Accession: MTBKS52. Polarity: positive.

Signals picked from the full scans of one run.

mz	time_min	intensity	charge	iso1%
200.966	0.70	3.3e2	-	-
184.955	0.70	2.0e2	-	-
128.015	0.70	1.4e2	-	-
201.969	0.70	1.3e2	-	-
414.870	0.70	1.3e2	-	-
109.994	0.71	8.1e2	-	-
182.954	0.71	5.3e2	-	-
640.863	0.71	5.0e2	-	-
671.814	0.71	4.0e2	1	56
638.861	0.71	4.0e2	-	-
669.817	0.71	3.8e2	-	-
641.857	0.71	3.7e2	-	-
639.866	0.71	3.6e2	-	-
642.855	0.71	2.9e2	-	-
670.819	0.71	2.7e2	-	-
382.916	0.71	2.5e2	-	-
224.983	0.71	2.4e2	-	-
225.980	0.71	2.4e2	1	21
384.915	0.71	2.3e2	-	-
183.957	0.71	1.9e2	-	-
643.848	0.71	1.8e2	1	66
114.985	0.71	1.8e2	-	-
700.774	0.71	1.5e2	1	68
202.966	0.71	1.4e2	-	-
612.864	0.71	1.3e2	-	-
556.843	0.71	8.6e1	-	-
223.979	0.72	5.8e2	-	-
213.907	0.72	3.8e2	1	25
140.957	0.72	3.3e2	-	-
413.870	0.72	2.6e2	-	-
268.939	0.72	1.9e2	-	-
383.919	0.72	1.6e2	-	-
299.891	0.72	1.3e2	-	-
414.877	0.72	1.3e2	-	-
151.031	0.72	1.3e2	-	-
415.866	0.72	1.3e2	-	-
527.868	0.72	1.1e2	-	-
231.919	0.72	1.1e2	-	-
526.884	0.72	1.0e2	-	-
255.935	0.72	1.0e2	-	-
441.861	0.72	9.4e1	-	-
412.907	0.72	8.8e1	-	-
111.004	0.73	3.6e2	-	-
112.001	0.73	3.6e2	-	-
444.823	0.73	1.2e2	-	-
270.939	0.73	9.9e1	-	-
112.963	0.74	1.2e2	-	-
320.854	0.76	9.7e2	-	-
322.856	0.76	4.8e2	-	-
526.742	0.77	3.0e2	-	-
510.768	0.77	1.7e2	-	-
274.866	0.78	5.2e2	-	-
442.781	0.78	2.6e2	-	-
190.907	0.78	1.9e2	-	-
380.754	0.79	3.8e2	-	-
616.657	0.79	2.5e2	-	-
784.574	0.79	1.5e2	-	-
684.638	0.79	1.2e2	-	-
290.837	0.79	2.5e3	-	-
206.875	0.79	1.5e3	-	-
122.919	0.79	1.0e3	-	-
292.838	0.79	8.1e2	-	-
208.878	0.79	4.4e2	-	-
124.920	0.79	2.1e2	-	-
632.629	0.79	2.0e2	-	-
544.714	0.79	1.8e2	-	-
460.758	0.79	1.4e2	-	-
792.535	0.79	1.2e2	-	-
960.472	0.79	9.5e1	-	-
208.966	0.81	8.1e2	-	-
185.026	0.83	7.1e2	-	-
171.010	0.83	3.0e2	-	-
166.909	0.83	1.1e2	-	-
105.106	0.84	9.8e1	-	-
258.102	0.85	2.7e2	-	-
186.012	0.85	2.5e2	-	-
174.889	0.85	1.3e2	-	-
215.013	0.85	2.7e2	-	-
102.051	0.85	1.8e2	-	-
147.070	0.86	4.1e2	-	-
252.969	0.86	8.8e1	-	-
219.020	0.87	1.7e2	-	-
455.103	0.89	3.2e2	1	20
138.048	0.90	4.0e2	-	-
293.055	0.90	3.5e2	-	-
490.162	0.91	4.7e2	-	-
148.054	0.91	4.1e2	-	-
489.178	0.91	2.7e2	-	-
134.042	0.91	9.7e1	-	-
543.110	0.92	9.8e2	1	23
335.054	0.92	4.9e2	-	-
325.101	0.92	4.5e2	-	-
123.051	0.92	1.8e2	-	-
349.064	0.92	1.8e2	-	-
476.149	0.92	1.7e2	-	-
161.087	0.92	1.4e2	-	-
543.116	0.93	8.5e2	1	26
116.065	0.93	3.6e2	-	-
503.193	0.93	2.4e2	-	-
127.034	0.93	2.2e2	-	-
